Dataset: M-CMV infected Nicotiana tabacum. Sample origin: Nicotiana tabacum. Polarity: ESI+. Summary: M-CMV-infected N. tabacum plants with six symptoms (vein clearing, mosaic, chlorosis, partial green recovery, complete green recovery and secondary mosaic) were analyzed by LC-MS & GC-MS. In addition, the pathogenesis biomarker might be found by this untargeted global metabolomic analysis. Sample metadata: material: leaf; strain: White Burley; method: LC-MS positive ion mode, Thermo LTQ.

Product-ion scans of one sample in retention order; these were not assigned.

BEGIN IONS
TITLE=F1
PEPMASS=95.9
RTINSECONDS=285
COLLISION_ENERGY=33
96.0 999
95.0 414
END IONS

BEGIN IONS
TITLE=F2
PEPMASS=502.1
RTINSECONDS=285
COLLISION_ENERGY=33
287.2 999
269.2 342
449.2 122
304.7 104
466.9 98
229.2 85
484.3 77
305.3 69
259.3 61
483.3 51
431.2 45
466.1 43
207.2 40
221.2 38
469.3 35
455.4 31
193.2 29
203.0 28
243.3 27
339.2 25
187.3 25
173.0 25
485.4 25
162.9 24
303.2 24
161.2 23
175.0 22
470.7 22
413.0 22
199.1 21
END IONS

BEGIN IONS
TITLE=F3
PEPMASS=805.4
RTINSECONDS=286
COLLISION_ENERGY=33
643.3 999
773.6 861
611.4 827
772.9 238
487.4 22
END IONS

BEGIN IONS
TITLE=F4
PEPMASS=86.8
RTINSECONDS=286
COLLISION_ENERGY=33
87.0 999
85.9 816
END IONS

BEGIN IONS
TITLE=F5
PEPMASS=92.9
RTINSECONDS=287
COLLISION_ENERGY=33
92.8 999
60.9 35
END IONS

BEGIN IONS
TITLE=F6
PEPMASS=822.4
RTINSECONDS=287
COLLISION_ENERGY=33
794.2 999
511.5 425
795.0 343
807.4 264
789.8 225
790.7 220
811.8 195
804.6 150
811.1 136
808.3 131
782.7 131
512.4 120
752.9 109
806.7 93
707.5 75
772.9 71
803.2 70
805.6 69
741.6 67
801.2 62
739.4 57
786.6 57
608.5 55
753.7 51
439.5 48
758.3 47
396.4 47
745.9 47
775.3 47
802.4 46
708.7 44
776.5 43
798.4 41
779.4 40
791.7 40
788.5 37
END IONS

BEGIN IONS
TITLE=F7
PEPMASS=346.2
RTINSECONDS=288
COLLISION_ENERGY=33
173.0 999
293.2 775
311.2 446
275.3 439
155.0 277
213.2 117
310.5 114
212.6 54
328.2 44
257.2 37
329.3 25
195.2 25
327.2 22
END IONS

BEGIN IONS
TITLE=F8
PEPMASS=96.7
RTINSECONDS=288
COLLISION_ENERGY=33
95.8 999
96.8 540
END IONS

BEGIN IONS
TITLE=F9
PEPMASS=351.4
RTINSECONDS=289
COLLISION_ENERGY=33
333.3 999
281.1 530
235.1 358
334.4 173
253.1 88
282.3 81
315.3 47
316.2 36
263.2 23
END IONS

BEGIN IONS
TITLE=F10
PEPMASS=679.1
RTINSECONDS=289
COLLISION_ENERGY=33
351.4 999
333.2 99
661.6 69
643.5 52
315.3 49
515.5 28
235.3 26
563.3 23
END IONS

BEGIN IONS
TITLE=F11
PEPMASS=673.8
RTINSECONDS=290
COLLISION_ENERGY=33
641.6 999
655.7 919
511.3 885
654.6 664
640.4 438
527.5 395
526.1 341
642.6 336
643.7 323
501.3 309
512.4 286
413.3 220
644.7 174
523.2 170
588.4 170
631.9 164
615.5 161
349.3 153
519.5 146
510.3 145
486.1 136
389.4 128
629.5 117
559.4 115
450.6 113
544.4 112
483.1 106
283.3 105
628.4 103
343.2 103
552.5 102
626.4 101
575.6 98
463.7 97
493.4 95
314.2 93
END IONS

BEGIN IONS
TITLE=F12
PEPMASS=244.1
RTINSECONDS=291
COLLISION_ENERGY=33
226.3 999
END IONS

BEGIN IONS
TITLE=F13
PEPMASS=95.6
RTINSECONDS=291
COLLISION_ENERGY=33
96.0 999
94.9 563
END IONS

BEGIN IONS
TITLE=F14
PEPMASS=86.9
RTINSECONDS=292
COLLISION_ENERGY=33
86.9 999
85.9 801
END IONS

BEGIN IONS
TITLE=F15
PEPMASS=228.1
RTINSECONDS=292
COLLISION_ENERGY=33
193.2 999
211.1 731
175.1 572
210.2 455
159.0 51
97.0 39
151.0 39
109.0 38
95.0 35
147.0 30
129.1 25
133.1 24
END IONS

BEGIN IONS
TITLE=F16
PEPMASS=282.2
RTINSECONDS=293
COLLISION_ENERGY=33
250.2 999
251.3 79
END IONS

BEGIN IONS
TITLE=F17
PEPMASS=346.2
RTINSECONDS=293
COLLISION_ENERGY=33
173.0 999
293.2 510
311.1 457
275.3 318
155.0 298
213.0 251
328.2 85
310.1 78
329.1 49
327.3 43
195.1 36
253.1 27
257.3 22
109.1 21
END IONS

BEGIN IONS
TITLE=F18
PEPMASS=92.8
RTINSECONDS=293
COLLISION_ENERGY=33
92.9 999
60.8 15
END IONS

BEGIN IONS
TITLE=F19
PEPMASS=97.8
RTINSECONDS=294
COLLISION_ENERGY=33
98.0 999
54.9 31
68.9 30
END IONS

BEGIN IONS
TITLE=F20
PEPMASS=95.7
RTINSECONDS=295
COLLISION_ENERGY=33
95.9 999
94.8 356
END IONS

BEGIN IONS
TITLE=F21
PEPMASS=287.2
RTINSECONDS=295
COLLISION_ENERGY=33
269.2 999
270.3 490
268.3 149
229.2 138
213.2 121
145.0 76
227.2 71
199.2 70
106.1 60
173.2 52
231.1 44
185.1 43
189.1 41
177.2 40
159.1 38
187.2 36
161.2 36
245.3 34
201.1 34
147.1 33
203.2 33
241.2 32
163.1 32
259.4 32
149.1 32
175.1 31
243.1 30
101.9 29
88.0 29
244.3 26
123.0 24
217.2 24
133.0 23
191.1 22
109.0 22
119.1 21
END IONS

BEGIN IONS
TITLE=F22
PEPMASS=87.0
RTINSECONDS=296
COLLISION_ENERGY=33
86.8 999
68.9 7
END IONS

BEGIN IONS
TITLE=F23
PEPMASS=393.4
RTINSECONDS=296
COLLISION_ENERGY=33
361.4 999
362.4 176
END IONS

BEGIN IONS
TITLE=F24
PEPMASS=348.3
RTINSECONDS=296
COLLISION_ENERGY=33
212.9 999
172.9 339
295.3 319
313.1 177
195.2 142
155.2 100
312.4 52
330.3 41
331.3 25
277.4 23
END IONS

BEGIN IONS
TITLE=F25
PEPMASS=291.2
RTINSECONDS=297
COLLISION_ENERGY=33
197.1 999
207.1 415
151.1 107
179.1 85
273.2 78
189.2 77
217.2 44
255.3 35
135.1 31
235.0 27
95.1 27
181.1 25
161.1 22
END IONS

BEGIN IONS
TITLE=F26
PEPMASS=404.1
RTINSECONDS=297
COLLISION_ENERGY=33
387.1 999
369.3 20
END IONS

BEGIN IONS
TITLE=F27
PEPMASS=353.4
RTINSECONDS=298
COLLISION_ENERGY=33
335.3 999
325.3 563
326.3 348
235.1 329
336.4 201
324.4 112
317.4 97
253.2 75
195.2 63
318.3 34
236.2 34
306.2 22
END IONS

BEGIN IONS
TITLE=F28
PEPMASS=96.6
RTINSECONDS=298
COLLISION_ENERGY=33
96.9 999
68.9 7
END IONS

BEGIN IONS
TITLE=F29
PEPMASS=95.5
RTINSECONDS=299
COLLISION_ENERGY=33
95.9 999
94.8 412
END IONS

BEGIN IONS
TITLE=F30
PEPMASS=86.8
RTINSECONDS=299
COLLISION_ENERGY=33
86.8 999
69.0 6
58.0 1
END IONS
